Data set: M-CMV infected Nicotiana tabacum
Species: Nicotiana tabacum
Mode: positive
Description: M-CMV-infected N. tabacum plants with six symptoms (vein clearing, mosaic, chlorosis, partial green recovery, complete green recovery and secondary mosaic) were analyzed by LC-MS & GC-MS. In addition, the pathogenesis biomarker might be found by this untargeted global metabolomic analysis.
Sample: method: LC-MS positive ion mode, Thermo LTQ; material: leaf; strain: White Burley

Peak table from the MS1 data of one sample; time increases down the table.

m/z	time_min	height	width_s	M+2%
231.2	2.77	3.9e4	3	-
853.8	2.77	3.6e4	2	18
653.2	2.77	3.0e4	2	-
154.1	2.77	2.7e4	2	-
590.2	2.77	2.1e4	2	-
561.5	2.77	2.0e4	3	-
260.0	2.77	1.9e4	2	-
500.2	2.77	1.8e4	2	-
340.3	2.77	1.7e4	3	-
385.2	2.77	1.7e4	2	-
652.3	2.77	1.7e4	2	-
656.2	2.77	1.6e4	2	-
315.3	2.77	1.5e4	4	-
341.4	2.77	1.2e4	1	-
327.3	2.77	1.1e4	2	-
328.3	2.77	1.1e4	6	-
512.3	2.77	1.1e4	3	-
661.8	2.77	9.9e3	1	-
504.8	2.77	9.1e3	2	-
231.8	2.78	3.7e4	2	-
507.9	2.78	3.7e4	2	-
339.4	2.78	3.5e4	2	-
486.2	2.78	2.8e4	2	-
510.1	2.78	2.5e4	2	-
289.9	2.78	2.4e4	5	-
284.1	2.78	1.9e4	3	-
651.1	2.78	1.8e4	2	-
658.1	2.78	1.6e4	2	-
657.0	2.78	1.5e4	2	-
480.9	2.78	1.5e4	3	-
655.2	2.78	1.4e4	2	-
326.3	2.78	1.3e4	4	-
874.0	2.78	1.2e4	2	-
571.3	2.78	1.2e4	3	-
422.2	2.78	1.1e4	3	-
503.9	2.78	1.1e4	3	-
594.2	2.78	1.0e4	3	-
523.2	2.78	9.8e3	3	-
351.0	2.78	2.6e4	2	-
272.3	2.78	2.4e4	4	-
160.2	2.78	2.0e4	12	-
498.0	2.78	1.3e4	3	-
244.1	2.78	1.2e4	7	-
608.2	2.78	1.1e4	2	-
462.2	2.78	1.1e4	4	-
538.2	2.78	9.4e3	3	-
503.0	2.78	9.3e3	4	-
321.6	2.78	9.0e3	3	-
492.4	2.78	9.0e3	5	-
431.3	2.79	2.8e4	2	-
419.3	2.79	1.2e4	2	-
536.2	2.79	1.2e4	14	-
610.3	2.79	1.1e4	3	-
330.4	2.79	1.1e4	5	-
789.1	2.79	1.0e4	3	-
430.4	2.80	5.6e4	2	-
287.1	2.80	3.6e4	3	-
440.3	2.80	1.4e4	2	-
282.1	2.80	4.3e4	2	-
374.1	2.80	2.9e4	2	-
194.1	2.80	2.2e4	5	-
114.1	2.80	2.0e4	27	-
379.3	2.80	1.3e4	3	-
310.2	2.80	1.3e4	4	-
309.3	2.80	1.1e4	2	-
496.6	2.80	1.1e4	1	-
483.6	2.80	9.2e3	3	-
570.2	2.80	9.0e3	2	-
358.2	2.81	4.0e4	2	-
353.2	2.81	2.5e4	2	-
245.2	2.81	1.9e4	2	-
578.6	2.81	1.4e4	3	-
354.2	2.81	1.0e4	3	-
424.2	2.82	2.3e4	2	-
286.4	2.82	1.8e4	3	-
429.4	2.82	1.6e4	2	-
131.1	2.82	1.3e4	27	-
175.1	2.83	2.7e4	2	-
303.4	2.83	1.6e4	6	-
377.4	2.83	1.6e4	4	-
442.2	2.83	9.6e3	2	-
271.2	2.83	2.6e4	2	-
317.3	2.83	2.4e4	3	-
375.2	2.83	1.6e4	4	-
369.4	2.83	9.7e3	3	-
363.3	2.83	9.2e3	5	-
340.3	2.84	4.5e4	2	11
339.3	2.84	2.4e4	2	-
398.2	2.84	2.2e4	2	-
400.4	2.84	1.5e4	5	-
318.2	2.84	9.0e3	7	-
123.1	2.85	1.5e4	27	-
463.1	2.85	1.0e4	13	-
308.3	2.85	9.7e3	2	-
188.1	2.86	4.3e4	2	-
420.3	2.86	3.9e4	2	-
425.3	2.86	1.4e4	2	-
434.1	2.86	9.7e3	5	-
416.4	2.86	9.5e3	2	-
522.2	2.87	1.3e4	7	-
298.1	2.87	1.2e4	5	-
367.3	2.87	1.1e4	2	-
337.2	2.87	9.2e3	3	-
147.1	2.88	2.1e4	27	-
313.4	2.88	2.1e4	8	-
293.1	2.89	4.2e4	2	-
440.2	2.89	4.1e4	2	-
286.2	2.89	1.9e4	4	-
221.2	2.89	9.3e3	8	-
209.2	2.89	3.1e4	2	-
178.1	2.89	2.7e4	2	-
373.3	2.89	1.3e4	3	-
523.2	2.89	1.2e4	3	26
222.2	2.90	2.5e4	2	-
324.2	2.90	1.1e4	8	-
317.2	2.91	3.4e4	2	-
326.1	2.91	1.2e4	3	-
230.1	2.91	1.1e4	4	-
270.3	2.92	1.5e4	3	-
117.0	2.92	1.4e4	49	-
327.2	2.92	1.2e4	2	-
276.2	2.92	1.1e4	2	-
522.4	2.92	1.1e4	2	-
249.1	2.92	1.1e4	3	-
314.1	2.92	9.2e3	9	-
480.3	2.92	1.2e4	4	-
485.4	2.92	1.1e4	3	-
445.3	2.94	3.9e4	2	17
423.2	2.94	3.3e4	3	-
405.1	2.95	1.5e4	2	-
368.2	2.95	1.4e4	3	-
80.2	2.95	1.2e4	3	-
286.4	2.95	1.1e4	3	-
360.2	2.95	3.0e4	2	-
404.1	2.95	2.1e4	2	-
94.1	2.95	1.7e4	27	-
295.2	2.95	1.7e4	2	-
409.2	2.95	1.4e4	2	-
506.2	2.95	1.1e4	2	-
192.1	2.95	1.1e4	12	-
359.3	2.95	1.1e4	8	-
215.1	2.96	1.6e4	11	-
460.2	2.96	1.2e4	2	-
124.0	2.97	5.4e4	12	-
214.2	2.97	4.7e4	2	-
399.3	2.97	4.3e4	2	-
216.2	2.97	2.5e4	2	-
125.1	2.97	1.1e4	12	-
788.8	2.97	2.3e4	2	-
290.1	2.97	2.0e4	2	-
521.1	2.97	1.6e4	3	-
785.0	2.97	1.4e4	2	-
318.1	2.97	1.2e4	3	-
781.9	2.97	9.9e3	2	-
348.1	2.97	9.8e3	2	-
541.3	2.97	9.8e3	3	-
431.3	2.98	4.1e4	2	-
524.4	2.98	3.0e4	3	-
118.1	2.98	2.7e4	34	-
316.9	2.98	2.5e4	2	-
486.2	2.98	2.4e4	2	-
787.9	2.98	2.3e4	2	-
316.3	2.98	2.0e4	2	-
275.3	2.98	1.8e4	2	-
328.1	2.98	1.6e4	2	-
510.2	2.98	1.4e4	2	-
276.1	2.98	1.4e4	2	-
588.0	2.98	1.3e4	2	-
635.7	2.98	1.3e4	3	-
530.1	2.98	1.1e4	1	-
277.1	2.98	1.1e4	5	-
629.0	2.99	5.6e4	2	18
523.9	2.99	4.6e4	3	-
82.8	2.99	3.4e4	3	-
330.1	2.99	2.2e4	3	-
787.0	2.99	1.8e4	2	-
390.4	2.99	1.8e4	5	-
274.2	2.99	1.5e4	2	-
482.2	2.99	1.4e4	2	-
756.2	2.99	1.2e4	3	-
381.4	2.99	1.2e4	2	-
592.5	2.99	1.2e4	3	-
633.7	2.99	1.1e4	2	-
612.4	2.99	9.5e3	2	-
238.3	2.99	1.5e4	2	-
732.0	2.99	1.2e4	2	-
315.2	2.99	1.0e4	5	-
616.5	2.99	1.0e4	3	-
462.2	2.99	1.0e4	8	-
231.1	3.00	3.6e4	2	-
724.6	3.00	2.4e4	2	-
504.1	3.00	2.4e4	2	-
452.2	3.00	1.4e4	1	-
253.3	3.00	1.2e4	5	-
578.6	3.00	1.1e4	6	-
346.1	3.00	1.1e4	4	-
509.5	3.00	1.0e4	2	-
368.5	3.01	2.3e4	3	-
487.2	3.01	1.0e4	1	-
345.4	3.01	9.5e3	2	-
